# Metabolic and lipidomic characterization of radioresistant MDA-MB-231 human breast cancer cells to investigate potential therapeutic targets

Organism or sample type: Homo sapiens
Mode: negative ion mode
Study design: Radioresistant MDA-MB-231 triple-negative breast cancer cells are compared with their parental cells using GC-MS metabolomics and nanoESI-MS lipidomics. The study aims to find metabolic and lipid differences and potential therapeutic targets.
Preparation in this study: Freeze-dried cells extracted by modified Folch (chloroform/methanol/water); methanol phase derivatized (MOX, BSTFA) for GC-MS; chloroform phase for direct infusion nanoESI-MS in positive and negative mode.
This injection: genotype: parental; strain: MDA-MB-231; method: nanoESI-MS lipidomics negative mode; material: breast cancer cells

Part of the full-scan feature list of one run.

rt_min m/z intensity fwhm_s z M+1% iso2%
0.98 507.2 2.2e3 2 - - -
0.98 721.8 2.2e3 3 - - -
0.98 618.1 4.0e3 4 - - -
0.98 633.1 3.4e3 4 - - -
0.98 647.0 2.5e3 10 - - -
0.98 1038.2 2.3e3 10 - - -
0.99 592.3 4.4e3 5 - - -
0.99 589.0 3.6e3 8 - - -
0.99 613.5 3.4e3 5 - - -
0.99 746.5 2.6e3 5 - - -
0.99 831.5 2.4e3 10 - - -
0.99 1060.7 2.4e3 3 - - -
0.99 1088.8 2.1e3 5 - - -
0.99 596.6 4.7e3 1 - - -
0.99 597.2 3.4e3 14 - - -
0.99 806.6 3.0e3 9 - - -
0.99 804.5 2.4e3 6 - - -
0.99 1013.7 2.1e3 5 - - -
0.99 580.4 3.7e3 5 - - -
0.99 580.1 3.6e3 10 - - -
0.99 551.2 3.1e3 14 - - -
0.99 1063.5 2.4e3 6 - - -
0.99 857.6 2.3e3 5 - - -
0.99 777.5 2.2e3 10 - - -
0.99 1060.4 2.1e3 3 - - -
0.99 601.0 2.1e3 4 - - -
0.99 578.3 4.7e3 1 - - -
0.99 748.7 3.7e3 3 - - -
0.99 511.3 3.4e3 1 - - -
0.99 632.1 2.9e3 7 - - -
0.99 549.4 2.4e3 3 - - -
0.99 775.9 2.3e3 2 - - -
0.99 811.7 2.2e3 9 - - -
0.99 631.3 2.1e3 1 - - -
0.99 538.2 5.1e3 2 - - -
0.99 718.6 4.9e3 7 - - -
0.99 747.2 3.4e3 1 - - -
0.99 810.3 2.9e3 10 - - -
0.99 774.5 2.4e3 3 - - -
0.99 484.2 2.3e3 5 - - -
